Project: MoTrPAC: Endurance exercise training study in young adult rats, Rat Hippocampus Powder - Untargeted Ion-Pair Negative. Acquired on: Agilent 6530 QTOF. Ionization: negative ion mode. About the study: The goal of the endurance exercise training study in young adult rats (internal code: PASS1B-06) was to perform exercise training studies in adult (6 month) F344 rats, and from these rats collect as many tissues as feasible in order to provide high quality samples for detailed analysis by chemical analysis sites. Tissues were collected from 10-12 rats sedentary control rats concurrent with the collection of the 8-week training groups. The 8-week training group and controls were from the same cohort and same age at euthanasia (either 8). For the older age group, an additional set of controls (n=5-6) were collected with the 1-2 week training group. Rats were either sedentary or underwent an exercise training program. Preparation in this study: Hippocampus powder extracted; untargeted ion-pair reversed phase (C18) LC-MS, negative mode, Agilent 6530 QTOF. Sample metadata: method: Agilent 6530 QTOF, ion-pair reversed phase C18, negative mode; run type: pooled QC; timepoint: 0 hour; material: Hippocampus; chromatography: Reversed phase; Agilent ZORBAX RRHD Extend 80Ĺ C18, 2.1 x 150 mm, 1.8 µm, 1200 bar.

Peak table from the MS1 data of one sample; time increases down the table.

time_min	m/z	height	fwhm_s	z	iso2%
14.17	1115.048	1.7e3	23	-	-
14.17	1053.042	1.6e3	22	1	-
14.17	1152.069	1.5e3	17	-	-
14.17	1065.050	1.5e3	21	-	-
14.17	1168.064	1.5e3	17	-	-
14.17	1079.048	1.5e3	21	-	-
14.17	1104.057	1.5e3	17	-	-
14.17	1096.058	1.5e3	14	-	-
14.17	1132.062	1.3e3	12	-	-
14.17	954.055	1.3e3	40	-	-
14.17	1110.064	1.3e3	12	-	-
14.17	1060.059	1.2e3	9	-	-
14.17	974.057	1.2e3	15	-	-
14.17	927.034	1.1e3	9	-	-
14.17	936.995	1.1e3	11	-	-
14.17	929.021	1.1e3	10	-	-
14.18	471.263	3.9e3	21	-	-
14.18	1111.048	2.1e3	22	-	-
14.18	1169.054	2.0e3	13	-	-
14.18	1149.055	2.0e3	21	1	-
14.18	1105.047	1.9e3	21	-	-
14.18	1050.049	1.9e3	10	-	-
14.18	1097.052	1.8e3	20	-	-
14.18	1138.069	1.8e3	14	-	-
14.18	1129.052	1.8e3	19	-	-
14.18	573.313	1.7e3	13	-	-
14.18	1019.040	1.6e3	11	-	-
14.18	1180.068	1.5e3	15	-	-
14.18	1025.035	1.5e3	8	-	-
14.18	1003.043	1.5e3	19	-	-
14.18	1087.049	1.5e3	20	-	-
14.18	1071.040	1.4e3	24	-	-
14.18	1017.035	1.3e3	10	-	-
14.18	998.056	1.3e3	9	-	-
14.18	979.034	1.3e3	25	-	-
14.18	992.055	1.2e3	12	-	-
14.22	826.764	4.5e3	24	-	-
14.22	1129.015	2.2e3	24	-	-
14.22	1075.014	2.0e3	22	-	-
14.22	1032.020	2.0e3	26	-	-
14.22	1012.032	1.8e3	6	-	-
14.22	1194.035	1.8e3	12	-	-
14.22	1059.038	1.7e3	16	-	-
14.22	1048.048	1.7e3	14	-	-
14.22	1113.017	1.6e3	25	-	-
14.22	1023.007	1.5e3	22	-	-
14.22	1093.020	1.5e3	5	-	-
14.22	942.016	1.2e3	18	-	-
14.22	1116.046	1.2e3	10	-	-
14.22	415.343	1.1e3	8	-	-
14.22	938.020	1.1e3	7	-	-
14.23	1095.046	1.7e3	18	-	-
14.23	1009.037	1.6e3	21	-	-
14.23	1112.054	1.6e3	13	-	-
14.23	1076.052	1.6e3	15	1	-
14.23	999.033	1.4e3	10	-	-
14.23	1192.058	1.4e3	15	-	-
14.23	967.026	1.0e3	15	-	-
14.25	741.788	4.2e3	21	-	-
14.25	467.274	4.2e3	18	-	-
14.25	401.887	2.3e3	25	-	-
14.25	1195.022	2.2e3	24	-	-
14.25	1143.021	2.2e3	7	-	-
14.25	1161.026	2.2e3	16	-	-
14.25	1169.022	2.1e3	18	-	-
14.25	1185.017	2.0e3	25	-	-
14.25	1100.041	1.9e3	9	-	-
14.25	1111.024	1.8e3	6	-	-
14.25	1145.026	1.7e3	22	-	-
14.25	1099.024	1.6e3	15	-	-
14.25	1019.011	1.6e3	9	-	-
14.25	989.001	1.4e3	26	-	-
14.25	686.190	1.3e3	7	-	-
14.25	973.017	1.3e3	9	-	-
14.25	824.351	1.3e3	5	-	-
14.25	994.022	1.2e3	7	-	-
14.25	556.968	1.2e3	11	-	-
14.25	924.000	1.2e3	20	-	-
14.25	856.138	1.1e3	10	-	-
14.25	516.239	1.1e3	10	-	-
14.27	656.812	3.5e3	19	-	-
14.27	391.278	2.5e3	9	-	-
14.27	1148.037	2.3e3	7	-	-
14.27	1061.006	2.0e3	9	-	-
14.27	1118.030	1.9e3	30	-	-
14.27	1117.008	1.9e3	26	-	-
14.27	1085.015	1.7e3	11	-	-
14.27	1073.018	1.7e3	25	-	-
14.27	1101.021	1.6e3	5	-	-
14.27	1077.009	1.6e3	8	-	-
14.27	1053.012	1.6e3	27	-	-
14.27	1045.009	1.6e3	18	-	-
14.27	1018.026	1.6e3	11	-	-
14.27	993.003	1.3e3	31	-	-
14.27	771.165	1.2e3	7	-	-
14.27	912.002	1.1e3	5	-	-
14.28	494.268	2.5e3	8	-	-
14.28	739.380	2.5e3	7	-	-
14.28	1163.016	2.1e3	24	-	-
14.28	434.275	2.1e3	7	-	-
14.28	1087.011	2.0e3	22	-	-
14.28	1089.005	2.0e3	24	-	-
14.28	1054.029	1.9e3	16	-	-
14.28	1063.015	1.8e3	33	-	-
14.28	1097.016	1.8e3	13	-	-
14.28	1011.004	1.7e3	18	-	-
14.28	1138.025	1.7e3	10	-	-
14.28	1031.019	1.6e3	9	-	-
14.28	990.018	1.6e3	13	-	-
14.28	1049.016	1.4e3	10	-	-
14.28	1003.013	1.4e3	23	-	-
14.28	969.003	1.2e3	17	-	-
14.28	546.251	1.1e3	17	-	-
14.28	225.179	1.0e3	7	-	-
14.30	598.329	2.4e3	5	1	-
14.30	1197.025	2.1e3	21	-	-
14.30	1102.021	2.0e3	25	-	-
14.30	1181.027	2.0e3	17	-	-
14.30	1141.008	2.0e3	13	1	-
14.30	407.252	1.9e3	14	-	-
14.30	1059.012	1.9e3	25	-	-
14.30	1187.016	1.8e3	21	-	-
14.30	1055.019	1.7e3	11	-	-
14.30	1042.026	1.6e3	7	-	-
14.30	1037.006	1.6e3	12	-	-
14.30	1083.011	1.6e3	25	-	-
14.30	1008.997	1.4e3	13	-	-
14.30	995.013	1.2e3	17	-	-
14.30	940.019	1.2e3	8	-	-
14.32	911.738	4.6e3	21	-	-
14.32	1189.014	2.6e3	20	1	-
14.32	1152.027	2.3e3	30	1	90
14.32	1094.026	2.3e3	19	-	-
14.32	1125.013	2.2e3	19	-	-
14.32	1192.027	2.1e3	33	-	-
14.32	1108.029	2.0e3	14	-	-
14.32	1115.014	2.0e3	20	1	-
14.32	1056.016	1.9e3	32	-	-
14.32	1168.034	1.9e3	8	-	-
14.32	1178.032	1.9e3	35	-	-
14.32	1038.998	1.9e3	18	-	-
14.32	1105.015	1.8e3	24	-	-
14.32	1032.999	1.7e3	9	-	-
14.32	868.038	1.7e3	11	-	-
14.32	1090.030	1.7e3	11	-	-
14.32	958.001	1.4e3	21	1	-
14.32	1001.004	1.4e3	16	-	-
14.32	989.015	1.3e3	21	-	-
14.32	939.002	1.1e3	10	-	-
14.32	965.021	1.1e3	8	-	-
14.33	1135.014	2.6e3	14	-	-
14.33	953.016	2.2e3	28	1	-
14.33	1070.020	2.1e3	30	-	-
14.33	1162.035	2.0e3	13	-	-
14.33	1090.021	1.9e3	32	-	-
14.33	1081.006	1.9e3	18	-	-
14.33	1139.014	1.9e3	20	-	-
14.33	526.342	1.7e3	5	-	-
14.33	1048.028	1.7e3	21	-	-
14.33	1101.003	1.7e3	4	-	-
14.33	998.012	1.6e3	9	-	-
14.33	984.994	1.5e3	8	-	-
14.33	1033.013	1.5e3	28	-	-
14.33	928.995	1.3e3	17	1	-
14.33	961.008	1.3e3	11	-	-
14.33	963.004	1.1e3	17	-	-
14.33	595.976	1.1e3	22	-	-
14.33	946.019	1.1e3	6	-	-
14.33	906.013	1.0e3	16	-	-
14.33	892.996	1.0e3	8	-	-
14.35	1127.018	2.4e3	22	-	-
14.35	1156.026	2.2e3	22	1	-
14.35	1082.022	2.1e3	23	-	-
14.35	1170.022	2.1e3	27	1	93
14.35	1179.009	2.1e3	17	-	-
14.35	1074.016	2.1e3	12	-	-
14.35	316.912	2.1e3	19	-	-
14.35	1042.009	2.0e3	19	-	-
14.35	1066.022	1.9e3	16	-	-
14.35	1030.017	1.8e3	26	-	-
14.35	1093.010	1.8e3	19	-	-
14.35	1100.022	1.7e3	9	-	-
14.35	1067.010	1.7e3	17	1	-
14.35	1027.006	1.6e3	27	-	-
14.35	1012.017	1.6e3	31	-	-
14.35	387.017	1.6e3	12	-	-
14.35	1051.009	1.5e3	27	-	-
14.35	948.020	1.5e3	16	-	-
14.35	774.990	1.4e3	7	-	-
14.35	913.997	1.4e3	12	-	-
14.35	947.001	1.4e3	18	-	-
14.35	944.023	1.2e3	13	-	-
14.35	556.266	1.2e3	11	-	-
14.35	399.313	1.1e3	23	-	-
14.35	469.275	1.1e3	15	-	-
14.35	927.012	1.0e3	7	-	-
14.37	1196.034	2.3e3	11	-	-
14.37	1151.018	2.1e3	23	-	-
14.37	1121.005	2.1e3	17	-	-
14.37	1148.029	2.1e3	29	-	-
14.37	1191.015	2.1e3	8	-	-
14.37	1044.011	2.0e3	21	-	-
14.37	1112.020	2.0e3	29	-	-
14.37	1184.029	1.9e3	25	1	103
14.37	485.265	1.9e3	19	-	-
14.37	1034.012	1.8e3	27	1	-
14.37	1016.014	1.7e3	21	1	98
14.37	1008.021	1.7e3	26	-	-
14.37	1024.015	1.7e3	26	-	-
14.37	984.984	1.6e3	11	-	-
14.37	1029.005	1.2e3	28	-	-
14.37	967.004	1.2e3	20	-	-
14.37	916.007	1.2e3	20	1	-
14.38	1092.028	2.4e3	20	-	-
14.38	750.386	2.4e3	5	-	-
14.38	1098.023	1.9e3	14	-	-
14.38	440.146	1.9e3	7	-	-
14.38	383.127	1.9e3	4	-	-
14.38	350.116	1.9e3	5	-	-
14.38	512.291	1.8e3	19	-	-
14.38	1088.025	1.8e3	12	-	-
14.38	1031.006	1.6e3	7	-	-
14.38	1020.020	1.6e3	16	-	-
14.38	1071.012	1.6e3	16	-	-
14.38	934.007	1.5e3	19	1	-
14.38	1022.017	1.5e3	30	-	-
14.38	962.013	1.5e3	34	-	-
14.38	859.983	1.5e3	6	-	-
14.38	955.006	1.5e3	22	-	-
14.38	997.011	1.3e3	21	-	-
14.38	1028.993	1.3e3	11	-	-
14.38	435.092	1.2e3	5	-	-
14.38	469.018	1.2e3	26	-	-
14.38	474.967	1.0e3	26	-	-
14.40	1160.022	2.3e3	26	-	-
14.40	498.282	2.2e3	12	-	-
14.40	1096.027	2.1e3	13	-	-
14.40	1046.008	1.9e3	13	-	-
14.40	1095.012	1.9e3	15	1	-
14.40	1166.023	1.9e3	26	-	-
14.40	1026.017	1.8e3	25	-	-
14.40	1193.016	1.8e3	13	-	-
14.40	1101.013	1.7e3	11	-	-
14.40	1057.001	1.7e3	9	-	-
14.40	978.003	1.6e3	6	-	-
14.40	1010.022	1.6e3	7	-	-
14.40	1043.009	1.6e3	24	-	-
14.40	595.297	1.4e3	6	-	-
14.40	919.997	1.4e3	22	1	-
14.40	912.010	1.1e3	5	-	-
14.40	560.265	1.1e3	13	-	-
14.40	956.988	1.0e3	19	-	-
14.42	1164.026	2.1e3	31	-	-
14.42	1128.022	2.0e3	8	-	-
14.42	1182.030	2.0e3	23	-	-
14.42	1062.017	1.9e3	6	-	-
14.42	1048.008	1.8e3	21	-	-
14.42	1155.002	1.8e3	9	-	-
14.42	387.013	1.8e3	15	-	-
14.42	407.257	1.8e3	17	-	-
14.42	1159.006	1.7e3	19	-	-
14.42	976.007	1.6e3	22	-	-
14.42	952.010	1.6e3	28	-	-
14.42	950.002	1.4e3	24	-	-
14.42	461.147	1.2e3	9	-	-
14.42	971.001	1.1e3	18	-	-
14.42	943.000	1.1e3	21	-	-
14.42	808.998	1.0e3	10	-	-
14.42	574.284	1.0e3	8	-	-
14.42	918.995	1.0e3	11	-	-
14.43	1136.025	2.3e3	27	-	-
14.43	475.304	2.3e3	9	-	-
14.43	1014.006	2.2e3	18	-	-
14.43	1120.022	2.2e3	16	-	-
14.43	1144.023	2.0e3	36	-	-
14.43	1066.006	2.0e3	6	-	-
14.43	1064.020	1.9e3	27	-	-
14.43	1158.026	1.9e3	16	-	-
14.43	1133.016	1.8e3	18	1	-
14.43	957.174	1.8e3	9	1	-
14.43	1006.013	1.8e3	28	-	-
14.43	986.014	1.7e3	26	-	-
14.43	618.282	1.4e3	9	-	-
14.43	948.002	1.3e3	18	-	-
14.43	309.143	1.2e3	12	-	-
14.43	974.998	1.2e3	21	-	-
14.43	945.999	1.2e3	11	-	-
14.43	365.223	1.1e3	6	-	-
14.43	646.309	1.1e3	8	-	-
14.45	572.295	4.4e3	16	1	36
14.45	484.264	4.1e3	18	-	-
14.45	891.976	3.9e3	12	1	29
14.45	976.951	3.3e3	10	-	-
14.45	1061.923	3.3e3	10	-	-
14.45	1146.898	3.3e3	11	-	-
14.45	787.228	2.4e3	7	1	-
14.45	1106.015	2.3e3	24	-	-
14.45	1162.025	2.3e3	21	-	-
14.45	872.202	2.3e3	6	-	-
14.45	1060.016	2.1e3	30	-	-
14.45	617.275	2.0e3	8	-	-
14.45	702.253	2.0e3	8	-	-
14.45	1050.018	1.9e3	34	-	-
14.45	1078.013	1.8e3	20	-	-
14.45	1142.032	1.8e3	9	-	-
14.45	988.011	1.7e3	17	-	-
14.45	1114.022	1.7e3	31	-	-
14.45	1183.011	1.6e3	16	-	-
14.45	1036.996	1.6e3	10	-	-
14.45	1025.013	1.5e3	17	-	-
14.45	465.294	1.5e3	5	-	-
14.45	412.307	1.5e3	5	-	-
14.45	1042.153	1.4e3	8	1	-
14.45	968.011	1.4e3	23	-	-
14.45	892.975	1.4e3	9	1	-
14.45	1128.121	1.4e3	6	-	-
14.45	926.016	1.3e3	27	-	-
14.45	964.004	1.2e3	19	-	-
14.45	914.012	1.1e3	15	-	-
14.45	929.988	1.0e3	7	-	-
14.46	379.145	4.3e3	10	-	-
14.46	503.366	4.1e3	8	-	-
14.46	1080.019	2.2e3	17	-	-
14.46	1194.024	2.2e3	23	-	-
14.46	1002.011	2.1e3	27	-	-
14.46	1086.027	2.0e3	27	-	-
14.46	1140.024	2.0e3	26	-	-
14.46	801.962	1.9e3	5	-	-
14.46	1104.013	1.9e3	8	-	-
14.46	1052.019	1.9e3	28	-	-
14.46	1058.013	1.9e3	25	-	-
14.46	1196.021	1.9e3	5	-	-
14.46	982.006	1.9e3	22	-	-
14.46	1146.034	1.8e3	10	-	-
14.46	1106.033	1.8e3	27	-	-
14.46	542.301	1.7e3	29	-	-
14.46	1138.035	1.7e3	7	-	-
14.46	994.006	1.7e3	22	-	-
14.46	970.008	1.5e3	14	-	-
14.46	1077.006	1.4e3	9	-	-
14.46	498.292	1.4e3	10	-	-
14.46	1193.030	1.4e3	19	-	-
14.46	974.016	1.3e3	22	-	-
14.46	491.308	1.1e3	20	-	-
14.46	911.997	1.1e3	11	-	-
14.48	544.268	3.6e3	23	-	-
14.48	496.298	3.0e3	19	-	-
14.48	1094.014	2.1e3	13	-	-
14.48	1084.016	2.1e3	22	-	-
14.48	1130.013	2.0e3	11	-	-
14.48	586.315	2.0e3	21	-	-
14.48	1168.018	1.9e3	16	-	-
14.48	1126.020	1.9e3	23	-	-
14.48	1076.018	1.8e3	18	-	-
14.48	1098.011	1.7e3	16	-	-
14.48	489.348	1.7e3	5	-	-
14.48	972.006	1.7e3	15	-	-
14.48	471.990	1.5e3	21	-	-
14.48	1008.002	1.5e3	16	-	-
14.48	940.006	1.5e3	10	-	-
14.48	632.262	1.4e3	9	-	-
14.48	990.005	1.3e3	11	-	-
14.48	545.263	1.3e3	15	-	-
14.48	1073.003	1.0e3	7	-	-
14.50	996.713	4.5e3	20	-	-
14.50	468.273	2.8e3	27	-	-
14.50	494.316	2.5e3	15	-	-
14.50	1122.028	2.4e3	24	-	-
14.50	1180.029	2.2e3	32	-	-
14.50	1198.032	2.1e3	31	-	-
14.50	1150.030	2.1e3	27	-	-
14.50	1004.012	1.9e3	29	-	-
14.50	1072.022	1.8e3	27	-	-
14.50	1054.016	1.8e3	25	-	-
14.50	1173.024	1.8e3	18	-	-
14.50	495.312	1.7e3	13	-	-
14.50	1132.027	1.7e3	28	-	-
14.50	872.011	1.4e3	8	-	-
14.50	554.286	1.1e3	17	-	-
14.50	922.009	1.1e3	19	-	-
14.50	910.014	1.1e3	22	-	-
14.51	205.155	3.0e3	4	-	-
14.51	1124.013	2.0e3	22	-	-
14.51	1010.008	2.0e3	23	-	-
14.51	1028.002	2.0e3	7	-	-
14.51	955.989	1.6e3	13	-	-
14.51	1034.992	1.4e3	12	-	-
14.51	1137.004	1.4e3	16	-	-
14.51	951.995	1.1e3	9	-	-
14.51	887.991	1.1e3	17	-	-
14.53	489.357	2.2e3	11	-	-
14.53	491.315	1.7e3	12	-	-
14.53	558.284	1.5e3	18	-	-
14.53	960.014	1.4e3	21	-	-
14.53	932.005	1.3e3	20	-	-
14.53	1141.028	1.2e3	13	-	-
14.53	943.999	1.2e3	7	-	-
14.53	939.002	1.1e3	11	-	-
14.53	1103.030	1.1e3	12	-	-
14.55	983.975	4.1e3	23	-	-
